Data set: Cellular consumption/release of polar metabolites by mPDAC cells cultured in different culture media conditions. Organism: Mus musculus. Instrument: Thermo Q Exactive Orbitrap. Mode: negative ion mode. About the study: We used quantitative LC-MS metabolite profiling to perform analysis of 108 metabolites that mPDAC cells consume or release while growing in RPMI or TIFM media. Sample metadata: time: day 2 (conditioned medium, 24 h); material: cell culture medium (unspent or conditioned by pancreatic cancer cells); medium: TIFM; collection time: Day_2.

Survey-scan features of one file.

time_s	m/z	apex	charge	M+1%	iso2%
491	234.057	5.4e4	-	-	-
491	165.602	5.3e4	-	-	-
491	133.015	5.3e4	-	-	-
491	107.594	5.1e4	-	-	-
491	97.521	5.0e4	-	-	-
491	411.496	4.6e4	-	-	-
491	79.106	4.6e4	-	-	-
491	80.966	4.4e4	-	-	-
491	113.226	4.4e4	-	-	-
491	121.884	4.3e4	-	-	-
491	99.419	4.2e4	-	-	-
491	241.097	4.0e4	-	-	-
491	133.993	3.9e4	-	-	-
491	88.765	3.9e4	-	-	-
491	81.197	3.8e4	-	-	-
491	72.391	3.8e4	-	-	-
491	86.021	3.5e4	-	-	-
491	75.478	3.1e4	-	-	-
492	394.213	2.3e5	-	-	-
492	116.073	2.1e5	-	-	-
492	230.988	2.0e5	-	-	-
492	156.066	2.0e5	-	-	-
492	261.054	1.6e5	1	26	-
492	184.063	1.2e5	-	-	-
492	283.267	1.2e5	-	-	-
492	202.050	8.5e4	-	-	-
492	304.064	8.0e4	-	-	-
492	261.087	7.6e4	-	-	-
492	423.940	7.5e4	-	-	-
492	154.073	7.3e4	-	-	-
492	335.148	6.9e4	-	-	-
492	158.589	6.5e4	-	-	-
492	197.527	6.0e4	-	-	-
492	232.615	5.5e4	-	-	-
492	294.399	5.1e4	-	-	-
492	211.733	5.1e4	-	-	-
492	85.210	5.1e4	-	-	-
492	84.011	4.8e4	-	-	-
492	90.447	4.8e4	-	-	-
492	85.030	4.3e4	-	-	-
492	143.303	4.3e4	-	-	-
492	179.925	3.7e4	-	-	-
492	109.239	3.6e4	-	-	-
492	74.216	3.3e4	-	-	-
493	118.042	2.0e5	-	-	-
493	198.036	1.4e5	-	-	-
493	156.092	1.2e5	-	-	-
493	359.137	1.2e5	-	-	-
493	138.041	9.0e4	-	-	-
493	262.051	8.3e4	-	-	-
493	242.043	8.1e4	-	-	-
493	238.130	7.8e4	-	-	-
493	245.160	6.4e4	-	-	-
493	495.118	6.1e4	-	-	-
493	189.098	6.0e4	-	-	-
493	287.175	6.0e4	-	-	-
493	74.223	5.8e4	-	-	-
493	257.006	5.3e4	-	-	-
493	92.470	5.3e4	-	-	-
493	162.538	5.1e4	-	-	-
493	104.414	4.5e4	-	-	-
493	261.047	4.5e4	-	-	-
493	271.319	3.8e4	-	-	-
494	156.068	2.2e5	-	-	-
494	273.103	1.2e5	-	-	-
494	108.030	5.5e4	-	-	-
494	88.762	4.0e4	-	-	-
496	94.978	9.0e4	-	-	-
496	282.036	8.8e4	-	-	-
496	147.031	8.2e4	-	-	-
496	314.120	6.9e4	-	-	-
496	122.977	6.0e4	-	-	-
496	304.018	4.5e4	-	-	-
496	350.358	4.4e4	-	-	-
497	156.088	1.9e5	-	-	-
497	117.930	7.2e4	-	-	-
497	138.972	5.5e4	-	-	-
497	112.053	5.3e4	-	-	-
497	215.094	4.5e4	-	-	-
497	265.150	3.0e4	-	-	-
497	90.030	2.8e4	-	-	-
498	238.004	2.4e5	-	-	-
498	149.047	1.2e5	-	-	-
498	301.128	1.1e5	-	-	-
498	384.166	7.7e4	-	-	-
498	258.003	4.3e4	-	-	-
498	138.030	3.4e4	-	-	-
498	179.036	2.6e4	-	-	-
499	227.080	2.6e5	-	-	-
499	114.935	4.2e4	-	-	-
499	268.093	2.9e4	-	-	-
499	359.980	2.8e4	-	-	-
500	242.105	5.4e4	-	-	-
500	311.171	4.8e4	-	-	-
500	225.073	4.6e4	-	-	-
500	118.993	3.6e4	-	-	-
500	94.991	3.5e4	-	-	-
500	187.099	2.7e4	-	-	-
500	450.265	2.5e4	-	-	-
500	432.013	2.1e4	-	-	-
500	205.875	2.1e4	-	-	-
502	337.036	2.7e5	-	-	-
502	416.010	2.1e5	1	14	-
502	304.984	1.4e5	-	-	-
502	276.014	1.3e5	-	-	-
502	173.058	6.8e4	-	-	-
502	208.995	6.2e4	-	-	-
502	286.973	6.2e4	-	-	-
502	256.061	3.3e4	-	-	-
502	303.988	3.0e4	-	-	-
503	278.987	1.5e5	-	-	-
503	415.013	4.8e4	-	-	-
503	137.942	2.9e4	-	-	-
503	170.084	2.2e4	-	-	-
504	354.035	1.4e5	-	-	-
504	294.024	4.2e4	-	-	-
504	493.987	3.7e4	-	-	-
504	302.076	2.1e4	-	-	-
505	283.081	3.8e4	-	-	-
505	511.998	3.5e4	-	-	-
505	382.961	2.3e4	-	-	-
506	302.675	2.8e4	-	-	-
506	73.030	2.5e4	-	-	-
506	418.007	2.4e4	-	-	-
508	160.099	2.8e4	-	-	-
508	157.086	2.3e4	-	-	-
509	236.955	6.2e4	1	21	-
509	136.045	3.6e4	-	-	-
509	178.110	3.4e4	-	-	-
509	118.052	2.5e4	-	-	-
510	302.003	5.0e4	-	-	-
510	273.885	4.9e4	-	-	-
510	172.951	4.6e4	-	-	-
510	94.972	4.5e4	-	-	-
510	185.008	4.5e4	-	-	-
510	159.470	3.7e4	-	-	-
510	225.001	2.4e4	-	-	-
510	167.015	2.4e4	-	-	-
510	215.965	2.2e4	-	-	-
510	115.922	2.2e4	-	-	-
510	349.727	2.2e4	-	-	-
510	145.985	2.2e4	-	-	-
510	137.968	2.0e4	-	-	-
511	195.908	2.1e5	-	-	-
511	344.130	8.8e4	-	-	-
511	77.015	5.2e4	-	-	-
511	141.018	5.0e4	-	-	-
511	159.068	3.9e4	-	-	-
511	172.966	3.4e4	-	-	-
511	362.061	2.9e4	-	-	-
511	186.108	2.7e4	-	-	-
511	142.016	2.2e4	-	-	-
511	87.978	2.1e4	-	-	-
511	159.411	2.0e4	-	-	-
512	411.093	9.5e4	1	20	-
512	192.913	6.5e4	-	-	-
512	277.089	5.4e4	-	-	-
512	423.960	3.4e4	-	-	-
512	135.046	3.4e4	-	-	-
512	274.882	2.8e4	-	-	-
512	233.976	2.6e4	-	-	-
512	307.020	2.3e4	-	-	-
513	211.051	7.3e4	-	-	-
513	136.045	6.2e4	-	-	-
513	155.948	4.9e4	-	-	-
513	360.014	4.3e4	-	-	-
513	215.058	3.7e4	-	-	-
513	124.003	3.3e4	-	-	-
513	137.037	2.6e4	-	-	-
513	293.893	2.6e4	-	-	-
513	553.743	2.3e4	-	-	-
513	865.181	2.2e4	-	-	-
515	166.959	6.8e4	-	-	-
515	237.952	3.7e4	-	-	-
515	136.938	2.9e4	-	-	-
515	87.046	2.3e4	-	-	-
515	119.082	2.1e4	-	-	-
516	179.058	1.6e5	1	8	-
516	361.010	1.4e5	-	-	-
516	286.061	5.1e4	-	-	-
516	383.117	2.5e4	-	-	-
516	121.031	2.1e4	-	-	-
517	184.090	6.2e4	-	-	-
517	113.025	6.1e4	-	-	-
517	196.905	5.7e4	-	-	-
517	120.058	3.9e4	-	-	-
517	438.988	2.8e4	-	-	-
517	71.014	2.3e4	-	-	-
518	181.083	2.5e5	-	-	-
518	272.885	2.3e5	-	-	-
518	188.941	9.1e4	-	-	-
518	242.054	7.5e4	-	-	-
518	165.021	6.3e4	-	-	-
518	356.053	5.2e4	-	-	-
518	175.063	4.4e4	-	-	-
518	157.052	3.0e4	-	-	-
518	358.884	2.8e4	-	-	-
518	406.906	2.6e4	-	-	-
518	434.031	2.5e4	-	-	-
518	84.012	2.3e4	-	-	-
